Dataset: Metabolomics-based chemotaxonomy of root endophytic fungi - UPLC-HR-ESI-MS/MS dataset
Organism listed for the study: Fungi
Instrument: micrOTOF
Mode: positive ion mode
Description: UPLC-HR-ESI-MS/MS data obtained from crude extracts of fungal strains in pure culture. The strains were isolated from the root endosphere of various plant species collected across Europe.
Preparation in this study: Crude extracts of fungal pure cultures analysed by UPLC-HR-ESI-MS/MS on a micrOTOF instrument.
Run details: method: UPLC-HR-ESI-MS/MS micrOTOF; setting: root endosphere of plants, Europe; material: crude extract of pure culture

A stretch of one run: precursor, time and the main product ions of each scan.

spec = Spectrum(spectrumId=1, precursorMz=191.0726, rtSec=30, moz=[100.069,100.076,100.082,100.088,105.954,110.933,136.062,175.110], y=[56,100,80,32,80,85,63,59])

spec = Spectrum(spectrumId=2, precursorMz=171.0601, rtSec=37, moz=[95.033,95.039,95.045,95.051,95.057,96.980,98.097,98.103,100.999,101.005,102.119,102.125,106.071,106.078,108.036,108.043,122.063,122.070,134.032,134.047,134.054,134.062,135.049,135.056,135.064,135.071,168.097,168.105], y=[43,39,42,42,30,31,54,49,43,48,31,30,39,34,42,42,28,30,39,40,63,54,51,100,85,34,36,30])

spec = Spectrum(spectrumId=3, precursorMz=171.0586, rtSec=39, moz=[96.082,96.088,96.094,106.065,111.040,122.041,123.061,125.098,134.054,135.056,155.886,161.962], y=[42,44,22,61,59,66,41,27,100,59,27,49])

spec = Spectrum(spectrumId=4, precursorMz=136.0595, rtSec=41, moz=[96.057,96.063,96.069,96.076], y=[67,100,69,22])

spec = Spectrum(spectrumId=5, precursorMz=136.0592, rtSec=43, moz=[96.893], y=[100])

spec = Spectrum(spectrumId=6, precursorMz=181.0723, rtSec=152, moz=[97.959,97.965,97.971,105.066,106.065,117.056,118.061,119.064,122.077,127.052,128.049,129.997,131.071,132.076,133.100,149.056], y=[39,64,44,54,29,100,90,46,83,56,41,44,34,34,41,39])

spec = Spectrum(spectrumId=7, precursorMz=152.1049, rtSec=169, moz=[109.049,109.055,109.062], y=[84,100,53])

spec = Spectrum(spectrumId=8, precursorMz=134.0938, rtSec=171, moz=[110.987], y=[100])

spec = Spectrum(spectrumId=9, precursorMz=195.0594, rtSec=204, moz=[95.039,95.045,95.051,95.057,100.031,103.052,104.053,105.040,107.048,120.085,121.054,121.082,131.042,134.032,135.041,137.027,144.066,149.048,161.058,163.120], y=[45,83,65,28,24,100,35,40,44,22,21,24,24,21,64,24,37,26,25,21])

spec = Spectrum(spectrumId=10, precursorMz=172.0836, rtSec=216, moz=[103.058,104.047,106.065,110.072,116.082,123.047,138.069,155.054,169.062], y=[62,56,77,54,31,56,100,69,51])

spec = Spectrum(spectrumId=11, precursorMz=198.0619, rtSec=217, moz=[95.045,95.051,97.971,98.065,98.967,98.973,98.979,105.073,105.080,107.075,107.081,107.088,107.094,108.016,118.075,118.082,123.075,123.082,123.089,124.106,124.113,146.078,146.085,165.072,165.080,173.132,194.132,194.141], y=[38,44,44,35,40,51,31,56,47,76,100,71,36,36,60,49,44,62,42,38,36,42,55,49,44,33,38,45])

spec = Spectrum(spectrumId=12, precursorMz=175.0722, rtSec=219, moz=[97.005,103.026,103.052,104.060,111.081,115.051,116.062,117.063,119.092,130.055,131.042], y=[17,21,44,100,31,87,21,54,24,27,17])

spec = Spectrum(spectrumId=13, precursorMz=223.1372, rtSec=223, moz=[95.082,95.088,95.095,95.101,95.107,99.036,99.043,99.049,105.067,105.073,105.080,107.075,107.081,107.088,113.098,116.062,116.069,117.056,119.092,122.049,122.056,122.063,167.045,167.053,167.061,167.069,167.077,177.048], y=[37,40,24,22,24,23,30,20,29,38,23,20,35,26,24,28,22,19,23,38,58,42,44,91,100,76,35,19])

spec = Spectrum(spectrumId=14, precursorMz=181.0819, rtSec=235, moz=[97.055,97.062,104.040,105.067,106.045,109.022,110.106,115.072,124.042,125.049,126.052], y=[13,15,15,24,25,100,21,29,42,22,28])

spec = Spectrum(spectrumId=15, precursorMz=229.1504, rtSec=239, moz=[95.076,95.082,98.097,98.986,98.992,105.060,105.067,106.032,109.088,109.095,109.102,109.108,116.055,116.062,118.061,125.098,125.105,125.113,126.959,126.966,133.019,133.027,149.048,149.056,149.063,169.070,181.077,181.085], y=[26,31,31,33,38,38,39,37,44,100,92,39,33,30,31,29,55,44,30,35,29,26,40,52,35,27,35,34])

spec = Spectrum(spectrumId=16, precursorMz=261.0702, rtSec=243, moz=[97.965,97.971,98.072,98.078,102.125,107.048,116.967,116.974,116.980,119.078,133.100,137.093,143.997,144.005,145.051,145.058,145.066,146.024,146.032,148.018,161.050,161.058,172.031,172.039,172.048,172.056,190.048,190.056], y=[52,45,42,52,38,43,48,62,48,42,38,43,44,39,73,84,49,45,42,40,47,40,45,82,100,70,51,43])

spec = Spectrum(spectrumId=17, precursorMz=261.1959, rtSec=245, moz=[95.076,95.082,110.072,110.079,123.047,143.054,144.028,144.051,161.026,162.026,172.031,172.039,172.048,175.026,175.034,175.043,175.051,189.051,189.059,200.043,200.052,201.050,219.013,219.022,246.031,246.041,246.050,247.058], y=[28,31,32,31,26,32,28,27,27,25,27,42,39,45,100,97,51,34,29,25,30,26,25,26,34,42,30,25])

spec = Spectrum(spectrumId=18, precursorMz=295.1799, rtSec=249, moz=[102.119,102.125,105.067,105.073,107.075,107.081,107.088,111.121,119.106,120.085,120.092,130.933,130.940,130.947,133.063,133.071,145.089,147.093,155.070,157.053,157.061,184.020,184.029,207.065,222.050,222.059,292.260,292.271], y=[65,63,67,57,63,100,74,63,54,59,50,61,78,48,93,87,48,54,48,61,72,91,76,50,63,61,70,63])

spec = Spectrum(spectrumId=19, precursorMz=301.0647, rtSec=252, moz=[105.053,105.086,107.088,133.093,133.100,133.107,133.115,145.097,147.108,148.088,148.096,148.111,148.119,172.982,174.028,177.082,177.091,211.069,212.029,212.039,217.025,217.034,217.043,217.053,225.136,235.078,245.045,259.049], y=[34,34,36,33,73,75,40,32,41,40,33,35,35,34,33,42,44,36,44,37,40,95,100,53,40,35,38,35])

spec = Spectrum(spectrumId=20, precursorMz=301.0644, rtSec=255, moz=[97.068,97.093,97.099,102.113,102.119,102.125,102.132,105.067,107.075,107.081,107.088,107.094,114.079,114.086,117.008,121.103,125.938,132.062,132.069,139.071,163.063,177.074,177.082,196.039,196.048,198.090,228.100,228.109], y=[46,52,56,48,100,100,54,49,60,98,83,44,43,43,56,49,44,56,63,48,44,60,54,60,44,46,51,46])

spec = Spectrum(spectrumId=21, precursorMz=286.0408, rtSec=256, moz=[96.057,96.063,96.069,96.076,97.990,113.091,119.085,123.047,123.054,124.063,128.920,134.084,134.091,143.077,143.084,149.079,149.087,155.022,155.030,161.122,162.067,172.114,172.123,187.108,187.117,194.088,199.029,212.057], y=[60,93,100,72,72,58,72,95,77,63,60,56,79,65,67,77,56,79,56,56,65,63,77,63,56,56,65,63])

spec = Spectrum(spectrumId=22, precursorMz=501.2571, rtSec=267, moz=[111.067,111.074,121.096,122.091,122.098,123.117,125.070,201.149,201.158,201.167,219.163,219.173,219.182,275.125,411.666,411.692,411.769,441.183,441.197,441.210,441.223,441.237,441.250,441.263,441.343,442.238,442.251,501.263], y=[16,17,18,17,18,16,17,16,29,23,18,26,18,21,46,49,25,16,24,58,99,100,61,27,15,15,18,20])

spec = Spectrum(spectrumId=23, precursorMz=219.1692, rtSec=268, moz=[95.076,95.082,97.062,97.068,97.074,102.119,102.125,105.060,105.067,105.073,107.075,107.081,107.088,109.115,109.121,110.099,111.047,111.054,115.051,119.113,121.103,145.097,145.104,159.097,161.114,161.122,177.057,198.045], y=[45,43,74,93,72,50,48,55,57,43,67,100,67,50,66,55,48,43,50,53,53,53,43,48,81,84,45,53])

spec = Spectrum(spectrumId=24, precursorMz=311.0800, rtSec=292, moz=[95.051,95.076,95.082,95.088,95.095,96.082,96.088,96.094,99.980,99.987,105.067,105.073,121.054,121.061,122.063,135.115,145.112,159.089,182.035,203.136,203.145,226.989,238.047,238.057,238.067,270.071,275.062,275.072], y=[42,47,100,100,55,42,77,60,48,40,58,52,43,43,40,40,47,47,43,45,50,43,63,85,67,40,43,57])

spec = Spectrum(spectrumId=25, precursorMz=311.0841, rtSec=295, moz=[98.998,130.026,138.017,139.101,145.104,148.026,151.024,156.100,158.105,162.099,180.983,187.074,197.125,198.072,224.099,270.144,308.070], y=[54,48,100,43,64,52,58,52,42,55,58,42,58,49,60,40,45])

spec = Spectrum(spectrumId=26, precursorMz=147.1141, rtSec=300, moz=[115.045,115.051,115.058], y=[67,100,63])

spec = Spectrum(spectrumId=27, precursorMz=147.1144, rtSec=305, moz=[105.067,105.073,105.080], y=[64,100,71])

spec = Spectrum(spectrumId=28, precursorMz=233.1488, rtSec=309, moz=[95.039,95.045,95.051,97.062,97.068,105.073,114.032,119.085,121.061,126.009,128.006,130.062,138.010,147.077,147.123,177.057,187.126,190.170], y=[56,72,44,44,43,62,43,95,57,85,100,48,57,75,79,46,61,41])

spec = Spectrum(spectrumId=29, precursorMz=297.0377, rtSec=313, moz=[105.034,105.067,109.102,112.080,114.093,119.085,123.075,128.056,131.042,135.115,151.094,156.108,161.058,163.136,172.089,179.074,203.172,230.128,275.178], y=[34,59,100,34,42,80,51,41,37,46,46,57,39,82,45,34,39,33,33])

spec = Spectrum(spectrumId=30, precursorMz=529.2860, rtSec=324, moz=[102.125,102.132,111.114,128.071,129.093,147.108,147.116,175.135,175.144,205.041,205.050,238.224,245.135,285.116,285.127,319.920,319.931,341.046,341.058,379.153,411.666,411.692,411.769,442.224,442.238,442.251,443.307,527.315], y=[25,31,24,27,26,29,25,27,31,27,26,24,28,34,34,27,25,27,25,24,85,100,37,26,47,40,30,29])

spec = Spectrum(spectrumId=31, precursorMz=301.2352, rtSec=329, moz=[105.067,107.042,109.102,119.085,136.114,143.122,145.089,151.117,161.106,162.107,167.061,186.128,200.052,203.073,211.170,212.057,227.017,245.035,288.073], y=[45,25,18,40,19,100,18,17,39,20,25,17,23,26,18,21,21,18,22])

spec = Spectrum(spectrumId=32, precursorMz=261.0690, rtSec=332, moz=[102.048,102.055,105.060,105.067,105.073,105.080,108.089,108.096,117.056,119.085,125.049,125.056,128.056,136.106,136.114,137.093,147.100,147.108,147.116,147.123,158.969,175.135,175.144,175.152,184.046,192.974,200.034,203.027], y=[43,30,58,100,80,40,41,36,32,39,36,45,34,38,35,35,40,56,60,46,32,58,76,48,36,38,32,32])

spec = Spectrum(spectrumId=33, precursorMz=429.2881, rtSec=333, moz=[105.067,121.103,125.091,143.084,157.101,159.113,163.103,171.108,182.121,187.100,202.132,253.154,257.182,287.179,295.199,313.208,393.269,411.279,411.666,411.692,411.769,412.259], y=[58,36,55,39,38,80,44,39,37,32,33,35,31,33,66,47,39,100,47,56,32,34])

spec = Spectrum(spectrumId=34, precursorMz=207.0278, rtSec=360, moz=[105.067,110.046,115.004,115.051,119.085,133.100,144.936,145.104,147.000,162.957,163.030,170.071,190.030,190.056,191.056,192.992], y=[100,52,79,67,50,74,62,60,71,74,64,83,64,50,88,64])

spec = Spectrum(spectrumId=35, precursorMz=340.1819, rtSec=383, moz=[107.081,113.098,119.085,135.027,143.099,145.104,155.078,163.120,164.062,192.067,195.089,196.075,199.146,211.133,224.127,225.165,253.154,275.199,278.093,280.173,327.071], y=[36,37,32,31,31,52,63,33,38,36,32,39,76,100,48,35,84,36,31,36,34])

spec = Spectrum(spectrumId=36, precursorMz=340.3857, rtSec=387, moz=[104.066,109.088,119.009,119.016,149.063,157.085,157.093,157.101,157.109,159.113,160.116,195.062,195.071,211.124,211.133,211.143,211.152,230.167,253.134,253.144,253.154,253.164,253.175,254.146,254.156,309.119,309.130,313.028], y=[37,35,36,47,35,37,68,65,49,38,38,37,45,51,100,88,36,46,50,69,45,35,45,36,42,36,40,35])

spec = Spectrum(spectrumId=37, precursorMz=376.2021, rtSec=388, moz=[95.082,105.067,107.081,121.026,123.047,138.047,142.045,144.066,156.060,159.113,173.132,199.137,206.070,206.116,253.154,255.108,267.156,282.207,328.186], y=[20,79,37,24,25,25,21,18,30,75,100,87,26,21,23,18,22,19,30])

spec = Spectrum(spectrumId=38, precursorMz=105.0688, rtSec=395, moz=[103.407,103.413,103.420], y=[80,100,52])

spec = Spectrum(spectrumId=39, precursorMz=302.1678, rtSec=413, moz=[95.082,95.088,96.088,98.059,105.060,105.067,105.073,105.080,105.086,119.085,119.092,121.096,124.035,129.057,129.065,145.097,147.077,149.017,161.130,170.966,170.975,174.086,174.095,174.103,181.111,183.116,183.125,268.071], y=[50,38,41,38,55,97,97,77,39,48,39,39,39,42,47,47,41,39,44,45,58,84,100,62,47,42,47,39])

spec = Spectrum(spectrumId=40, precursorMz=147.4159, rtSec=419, moz=[104.060,116.062,119.085], y=[100,77,73])

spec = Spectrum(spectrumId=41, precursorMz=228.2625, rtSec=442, moz=[95.076,95.082,95.088,95.095,99.955,99.961,99.968,110.059,110.066,114.949,114.956,114.963,125.063,125.070,126.931,126.938,126.945,126.952,129.968,150.019,150.026,150.034,159.073,159.081,165.048,165.056,175.068,175.076], y=[43,96,100,43,39,55,35,33,35,33,61,51,47,45,41,67,73,59,37,33,57,43,57,43,41,49,35,51])

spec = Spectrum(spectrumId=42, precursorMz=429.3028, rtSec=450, moz=[109.095,119.078,135.078,145.104,147.116,148.111,157.101,158.105,171.074,173.124,174.111,175.110,210.092,229.204,244.132,245.204,257.243,271.199,285.245,411.666,411.692,411.769], y=[29,24,29,33,46,27,23,23,19,20,100,32,26,71,26,37,19,24,44,44,44,42])

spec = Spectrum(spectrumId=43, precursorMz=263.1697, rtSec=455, moz=[95.082,97.049,97.056,97.062,97.068,105.067,109.062,109.068,109.075,109.095,115.051,115.058,117.049,117.056,118.061,118.068,118.939,131.056,131.064,131.078,131.085,133.093,135.108,139.116,147.039,152.079,167.077,167.086], y=[42,53,89,100,67,46,40,60,39,39,61,56,47,54,44,47,44,56,39,44,49,58,40,51,40,44,53,46])

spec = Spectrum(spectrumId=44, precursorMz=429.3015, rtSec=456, moz=[95.070,135.115,145.081,145.089,145.097,157.093,157.101,157.109,159.105,159.113,159.121,175.127,197.125,197.134,197.143,211.087,211.097,225.155,225.165,253.164,253.175,253.185,253.195,271.189,271.199,271.210,411.666,411.769], y=[26,27,32,41,34,43,47,29,57,77,49,27,34,41,27,33,32,32,29,41,87,100,64,44,57,33,38,41])

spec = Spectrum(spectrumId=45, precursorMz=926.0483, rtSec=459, moz=[116.062,116.069,151.094,228.129,234.193,239.048,245.105,247.128,269.143,344.998,411.666,411.692,411.769,472.661,474.264,474.278,616.304,616.320,649.859,649.891,649.956,649.988,669.859,669.876,688.329,688.412,688.429,701.892], y=[31,44,31,34,30,38,34,36,36,38,85,95,50,32,41,31,45,38,100,70,40,40,41,36,35,39,32,31])

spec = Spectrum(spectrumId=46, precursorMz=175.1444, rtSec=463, moz=[103.032,106.052,110.006,117.070,119.085,143.967,160.084], y=[39,91,58,91,52,100,61])

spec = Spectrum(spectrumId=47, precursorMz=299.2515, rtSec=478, moz=[95.076,95.082,95.088,95.095,96.082,96.088,109.088,109.095,109.102,109.108,123.110,129.975,147.123,158.961,158.969,173.007,173.015,175.085,207.029,207.038,208.998,209.007,228.138,228.148,269.164,269.174,270.039,270.050], y=[42,99,100,45,37,41,51,80,80,45,34,34,34,39,46,42,41,35,38,35,42,39,34,44,34,38,34,39])

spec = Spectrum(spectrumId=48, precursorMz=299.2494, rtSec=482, moz=[95.082,95.088,95.095,109.068,109.075,109.082,109.088,109.095,109.102,109.108,109.115,113.051,113.057,113.064,113.091,115.051,118.034,125.091,125.098,147.116,147.123,151.133,151.141,151.149,182.181,189.156,189.164,218.055], y=[20,28,22,19,28,24,54,100,98,47,22,22,29,18,19,18,20,27,20,27,27,19,31,23,19,32,33,19])

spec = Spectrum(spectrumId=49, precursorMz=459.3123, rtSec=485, moz=[102.125,107.088,111.074,137.064,145.089,147.108,175.144,187.100,204.115,225.117,227.142,239.136,253.124,265.177,275.199,285.170,293.173,411.666,411.692,441.304,442.291], y=[67,27,27,28,33,53,38,34,86,25,46,28,25,27,96,26,26,42,75,100,27])

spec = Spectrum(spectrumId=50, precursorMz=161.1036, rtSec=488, moz=[109.946,109.952,145.051,145.059,145.066,145.074,147.031,147.039], y=[36,36,40,100,100,48,36,44])

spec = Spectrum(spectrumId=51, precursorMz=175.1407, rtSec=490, moz=[117.042,128.100,143.084,145.066,160.076], y=[55,83,83,69,100])
